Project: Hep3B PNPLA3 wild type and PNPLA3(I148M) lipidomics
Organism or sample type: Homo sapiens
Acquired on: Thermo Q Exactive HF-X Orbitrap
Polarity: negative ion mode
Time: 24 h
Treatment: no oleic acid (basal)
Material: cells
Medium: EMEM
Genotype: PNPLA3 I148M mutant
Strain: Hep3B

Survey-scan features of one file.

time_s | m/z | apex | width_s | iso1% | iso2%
832 | 662.5347 | 4.3e4 | 5 | - | -
833 | 848.5425 | 1.3e5 | 8 | 42 | -
833 | 962.6787 | 1.2e5 | 6 | 57 | -
833 | 703.5484 | 4.1e4 | 17 | - | -
833 | 916.5303 | 4.0e4 | 8 | - | -
833 | 210.9688 | 3.6e4 | 29 | - | -
834 | 1438.8785 | 1.6e5 | 6 | 67 | 35
834 | 1218.7332 | 6.4e4 | 7 | 84 | 32
835 | 600.5132 | 3.1e5 | 7 | 43 | 34
835 | 564.5361 | 3.1e5 | 7 | 38 | -
835 | 627.5322 | 2.2e5 | 7 | 42 | -
835 | 816.6150 | 1.0e5 | 27 | 42 | -
835 | 724.5219 | 9.6e4 | 7 | 53 | -
835 | 1247.3084 | 3.4e4 | 7 | 102 | -
836 | 888.6786 | 4.5e4 | 5 | 55 | -
837 | 866.5909 | 2.8e5 | 11 | 46 | -
837 | 868.6064 | 1.4e5 | 17 | - | -
837 | 704.5466 | 4.5e4 | 10 | - | -
838 | 1277.8107 | 1.6e5 | 6 | 90 | 37
839 | 765.5854 | 1.1e5 | 24 | 34 | -
839 | 316.9478 | 9.1e4 | 57 | - | -
839 | 865.6190 | 5.6e4 | 25 | - | -
839 | 446.9059 | 4.9e4 | 37 | - | -
839 | 250.9645 | 4.9e4 | 29 | - | -
840 | 1050.6777 | 1.6e5 | 8 | 58 | 23
842 | 764.5811 | 2.3e5 | 25 | - | -
842 | 228.9055 | 1.9e5 | 18 | - | -
842 | 222.8779 | 1.0e5 | 32 | - | -
842 | 219.8783 | 7.1e4 | 35 | - | -
842 | 378.9185 | 6.9e4 | 37 | - | -
842 | 224.8800 | 4.8e4 | 34 | - | -
842 | 1341.8257 | 4.6e4 | 11 | 64 | -
842 | 1303.7873 | 4.6e4 | 9 | 78 | -
843 | 271.0161 | 2.0e5 | 25 | - | -
843 | 692.5457 | 5.6e4 | 6 | 44 | -
843 | 294.9516 | 5.0e4 | 38 | - | -
843 | 221.8786 | 4.9e4 | 25 | - | -
843 | 452.9230 | 4.0e4 | 28 | - | -
843 | 624.5579 | 3.9e4 | 7 | - | -
844 | 329.0327 | 1.9e5 | 58 | - | -
844 | 868.6534 | 1.6e5 | 8 | 54 | 16
844 | 929.6148 | 6.2e4 | 7 | 51 | -
844 | 792.6076 | 5.5e4 | 19 | - | -
844 | 520.9104 | 4.9e4 | 18 | - | -
844 | 822.6476 | 4.6e4 | 6 | - | -
844 | 359.0710 | 4.6e4 | 28 | - | -
844 | 314.1124 | 4.0e4 | 43 | - | -
844 | 348.9541 | 3.5e4 | 26 | - | -
844 | 862.6091 | 3.2e5 | 8 | 56 | 39
844 | 300.0965 | 1.1e5 | 40 | - | -
844 | 763.6047 | 8.0e4 | 29 | - | -
844 | 234.9293 | 4.7e4 | 32 | - | -
845 | 988.6947 | 1.9e5 | 7 | 61 | 25
845 | 384.9354 | 1.9e5 | 25 | - | -
845 | 212.9105 | 1.3e5 | 28 | - | -
845 | 904.6200 | 1.2e5 | 7 | 67 | -
845 | 232.9864 | 1.1e5 | 28 | - | -
845 | 1159.7195 | 1.0e5 | 10 | 72 | 28
845 | 220.8772 | 8.1e4 | 28 | - | -
845 | 216.8793 | 5.9e4 | 31 | - | -
845 | 430.0692 | 4.6e4 | 32 | - | -
845 | 1075.8852 | 4.1e4 | 17 | - | -
845 | 202.9392 | 3.9e4 | 34 | - | -
846 | 776.5459 | 2.2e5 | 27 | - | -
846 | 719.5863 | 7.1e4 | 34 | - | -
846 | 998.5339 | 6.3e4 | 7 | - | -
846 | 924.5313 | 5.3e4 | 9 | - | -
846 | 514.8932 | 4.5e4 | 26 | - | -
846 | 1066.5221 | 4.4e4 | 5 | - | -
847 | 753.5772 | 1.8e5 | 13 | 48 | -
847 | 685.5896 | 1.6e5 | 15 | 49 | 15
847 | 930.5472 | 1.1e5 | 8 | 53 | -
847 | 726.5466 | 7.3e4 | 10 | - | -
847 | 498.1535 | 4.3e4 | 37 | - | -
847 | 1126.7478 | 3.9e4 | 6 | - | -
847 | 714.5442 | 3.8e4 | 12 | - | -
847 | 721.5860 | 3.5e4 | 8 | - | -
848 | 777.6344 | 1.8e5 | 82 | - | -
848 | 730.5650 | 1.8e5 | 7 | 37 | -
848 | 662.5735 | 1.5e5 | 7 | 45 | -
848 | 206.9421 | 3.6e4 | 13 | - | -
849 | 859.5842 | 1.6e5 | 24 | 57 | 24
849 | 736.5852 | 7.8e4 | 28 | - | -
849 | 407.1688 | 7.3e4 | 34 | - | -
849 | 752.5614 | 6.6e4 | 8 | - | -
849 | 657.4752 | 6.5e4 | 41 | - | -
849 | 275.0764 | 4.7e4 | 32 | - | -
849 | 685.5063 | 4.3e4 | 33 | - | -
849 | 665.6205 | 3.6e4 | 6 | - | -
850 | 762.6015 | 1.7e5 | 44 | - | -
850 | 1097.8606 | 6.0e4 | 30 | - | -
850 | 629.4433 | 5.6e4 | 21 | - | -
850 | 1040.5056 | 5.0e4 | 7 | 57 | -
850 | 1066.6721 | 4.8e4 | 8 | - | -
850 | 1102.4763 | 4.6e4 | 5 | - | -
850 | 230.9314 | 4.0e4 | 38 | - | -
851 | 249.9636 | 2.2e5 | 64 | - | -
851 | 904.5308 | 2.0e5 | 8 | 51 | -
851 | 1095.8534 | 1.8e5 | 31 | - | -
851 | 898.5144 | 1.1e5 | 6 | 50 | -
